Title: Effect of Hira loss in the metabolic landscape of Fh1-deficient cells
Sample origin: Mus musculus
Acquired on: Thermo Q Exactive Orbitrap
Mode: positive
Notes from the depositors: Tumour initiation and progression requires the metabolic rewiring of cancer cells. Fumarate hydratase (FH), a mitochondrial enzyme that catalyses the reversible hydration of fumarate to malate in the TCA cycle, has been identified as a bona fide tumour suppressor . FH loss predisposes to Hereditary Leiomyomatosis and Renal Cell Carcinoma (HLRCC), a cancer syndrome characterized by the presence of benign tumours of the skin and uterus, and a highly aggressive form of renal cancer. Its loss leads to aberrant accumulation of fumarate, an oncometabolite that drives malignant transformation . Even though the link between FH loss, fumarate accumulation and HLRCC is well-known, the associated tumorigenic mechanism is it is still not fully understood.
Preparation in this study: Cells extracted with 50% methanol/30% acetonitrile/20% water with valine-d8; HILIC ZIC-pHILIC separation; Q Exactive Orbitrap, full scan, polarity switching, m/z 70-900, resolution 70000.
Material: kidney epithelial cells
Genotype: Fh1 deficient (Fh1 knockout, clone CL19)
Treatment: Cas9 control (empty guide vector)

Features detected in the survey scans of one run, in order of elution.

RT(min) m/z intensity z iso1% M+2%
1.80 212.115 4.6e5 - - -
1.80 98.984 4.2e5 - - -
1.80 99.055 3.7e5 - - -
1.80 638.571 3.7e5 - - -
1.80 126.102 3.5e5 - - -
1.80 646.575 2.9e5 - - -
1.80 205.143 2.8e5 - - -
1.80 129.138 2.7e5 - - -
1.80 114.055 2.7e5 - - -
1.80 109.076 2.7e5 - - -
1.80 115.123 2.6e5 - - -
1.80 90.055 2.5e5 - - -
1.80 136.062 2.4e5 - - -
1.80 812.671 2.3e5 - - -
1.80 584.523 2.2e5 - - -
1.82 315.158 2.1e6 1 17 -
1.82 90.091 1.9e6 - - -
1.82 215.094 1.6e6 - - -
1.82 118.122 1.2e6 - - -
1.82 195.088 9.2e5 - - -
1.82 141.113 6.1e5 - - -
1.82 371.358 4.4e5 - - -
1.82 128.070 3.8e5 - - -
1.82 136.087 3.1e5 - - -
1.82 216.066 2.8e5 - - -
1.84 257.153 1.7e6 - - -
1.84 250.051 1.3e6 - - -
1.84 270.148 5.4e5 - - -
1.84 171.076 4.7e5 - - -
1.84 111.117 4.1e5 - - -
1.84 776.607 2.6e5 - - -
1.84 612.555 2.6e5 - - -
1.84 200.173 2.5e5 - - -
1.84 124.076 2.0e5 - - -
1.86 212.109 1.3e6 - - -
1.86 218.138 1.3e6 - - -
1.86 656.251 1.1e6 - - -
1.86 215.070 4.3e5 - - -
1.86 212.117 3.7e5 - - -
1.86 396.216 2.4e5 - - -
1.86 147.168 2.2e5 - - -
1.88 816.642 6.1e5 1 44 -
1.88 88.112 4.1e5 - - -
1.88 802.628 4.0e5 - - -
1.88 825.653 2.3e5 - - -
1.88 147.076 2.0e5 - - -
1.90 511.377 3.6e5 - - -
1.90 841.648 2.8e5 - - -
1.90 685.202 2.1e5 - - -
1.92 79.021 2.0e6 - - -
1.92 461.138 3.0e5 - - -
1.92 262.165 2.9e5 - - -
1.92 212.072 2.7e5 - - -
1.94 141.066 7.1e5 - - -
1.94 140.011 3.5e5 - - -
1.94 657.254 3.0e5 - - -
1.94 174.112 2.6e5 - - -
1.96 219.097 1.2e6 1 8 -
1.96 275.103 4.2e5 - - -
1.96 186.132 3.9e5 - - -
1.97 212.087 1.6e6 - - -
1.97 369.383 4.6e5 - - -
1.97 842.661 2.9e5 - - -
1.97 447.159 2.3e5 - - -
1.97 212.125 2.2e5 - - -
1.99 212.112 3.4e5 - - -
1.99 800.649 2.5e5 - - -
1.99 253.154 2.4e5 - - -
1.99 130.050 2.1e5 - - -
2.01 332.331 8.1e5 1 23 -
2.01 174.992 2.3e5 - - -
2.01 135.101 2.2e5 - - -
2.03 101.060 2.6e5 - - -
2.05 208.133 2.2e5 - - -
2.07 81.394 2.3e5 - - -
2.07 212.118 2.1e5 - - -
2.13 304.299 6.7e5 1 30 -
2.13 130.159 2.1e5 - - -
2.17 98.984 3.0e5 - - -
2.19 79.021 2.3e6 - - -
2.19 250.988 3.3e5 - - -
2.27 301.293 4.8e5 - - -
2.30 136.112 1.5e6 - - -
2.32 300.289 2.2e6 - - -
2.32 298.274 4.2e5 1 23 -
2.32 376.059 2.2e5 - - -
2.38 276.195 5.6e5 - - -
2.38 332.185 5.0e5 - - -
2.40 218.211 7.1e5 - - -
2.40 353.207 3.9e5 - - -
2.40 308.196 2.7e5 - - -
2.42 243.149 3.1e5 - - -
2.42 214.086 2.9e5 - - -
2.42 104.107 2.3e5 - - -
2.42 432.280 2.3e5 - - -
2.44 86.096 1.3e6 - - -
2.44 228.196 2.9e5 - - -
2.46 207.124 1.7e6 - - -
2.46 130.086 1.3e6 - - -
2.46 285.180 8.3e5 1 17 -
2.46 331.201 3.1e5 - - -
2.46 251.175 2.7e5 - - -
2.46 177.055 2.3e5 - - -
2.48 401.247 8.8e5 1 16 -
2.48 414.259 8.0e5 1 24 -
2.48 336.180 7.7e5 - - -
2.48 297.159 5.0e5 - - -
2.48 271.165 4.3e5 - - -
2.48 685.202 3.5e5 - - -
2.48 358.233 3.2e5 - - -
2.48 235.154 2.9e5 - - -
2.48 224.185 2.9e5 - - -
2.48 289.139 2.5e5 - - -
2.48 294.133 2.5e5 - - -
2.48 191.093 2.2e5 - - -
2.48 366.210 2.1e5 - - -
2.50 215.070 1.4e6 1 12 -
2.50 272.258 7.1e5 1 16 -
2.50 701.558 6.6e5 1 41 -
2.50 316.175 4.9e5 - - -
2.52 288.144 1.1e6 - - -
2.52 151.123 7.5e5 - - -
2.52 286.201 4.6e5 - - -
2.52 675.542 3.9e5 1 43 -
2.52 689.558 3.5e5 1 57 -
2.52 388.254 3.0e5 - - -
2.52 421.233 2.6e5 - - -
2.52 257.164 2.0e5 - - -
2.54 167.101 1.0e6 - - -
2.54 123.092 8.9e5 - - -
2.54 387.358 6.3e5 1 25 -
2.54 239.148 3.7e5 - - -
2.54 399.358 3.0e5 - - -
2.54 205.108 2.9e5 - - -
2.54 338.161 2.9e5 - - -
2.54 686.201 2.3e5 1 54 -
2.54 356.279 2.3e5 - - -
2.54 230.117 2.2e5 - - -
2.56 536.165 1.6e6 1 47 29
2.56 284.197 1.0e6 - - -
2.56 813.683 9.0e5 1 59 16
2.56 610.184 8.2e5 1 60 41
2.56 195.123 7.8e5 - - -
2.56 144.085 6.6e5 - - -
2.56 388.196 5.4e5 - - -
2.56 811.667 4.4e5 1 59 -
2.56 785.652 4.0e5 1 40 -
2.56 229.118 3.3e5 - - -
2.58 371.326 1.9e6 - - -
2.58 151.096 1.7e6 - - -
2.58 244.191 1.6e6 - - -
2.58 313.175 1.2e6 - - -
2.58 438.297 1.0e6 - - -
2.58 231.170 9.1e5 - - -
2.58 273.167 8.2e5 - - -
2.58 168.123 7.4e5 - - -
2.58 256.165 7.4e5 - - -
2.58 240.170 7.2e5 - - -
2.58 193.134 6.1e5 - - -
2.58 190.097 5.9e5 - - -
2.58 230.140 5.3e5 - - -
2.58 254.150 5.0e5 - - -
2.58 684.202 4.5e5 - - -
2.58 300.201 4.0e5 - - -
2.58 272.149 3.7e5 - - -
2.58 191.081 3.1e5 - - -
2.58 151.087 3.0e5 - - -
2.58 400.342 3.0e5 - - -
2.58 208.119 2.9e5 - - -
2.58 230.248 2.9e5 - - -
2.58 260.149 2.7e5 - - -
2.58 208.108 2.6e5 - - -
2.58 274.164 2.5e5 - - -
2.58 468.389 2.2e5 - - -
2.60 134.081 2.2e6 - - -
2.60 122.096 2.0e6 - - -
2.60 232.118 1.9e6 - - -
2.60 214.253 1.6e6 - - -
2.60 226.180 1.4e6 - - -
2.60 318.300 1.4e6 - - -
2.60 231.124 1.3e6 - - -
2.60 226.107 1.2e6 - - -
2.60 494.324 1.2e6 - - -
2.60 260.128 1.1e6 - - -
2.60 244.133 1.1e6 - - -
2.60 213.113 1.0e6 - - -
2.60 188.093 9.8e5 - - -
2.60 161.092 9.3e5 - - -
2.60 244.118 9.1e5 - - -
2.60 127.087 8.9e5 - - -
2.60 227.175 7.5e5 - - -
2.60 98.071 6.9e5 - - -
2.60 112.076 6.9e5 - - -
2.60 183.102 6.6e5 - - -
2.60 180.102 6.2e5 - - -
2.60 314.180 6.0e5 - - -
2.60 225.123 6.0e5 - - -
2.60 295.165 5.8e5 - - -
2.60 144.066 5.2e5 - - -
2.60 344.227 5.1e5 - - -
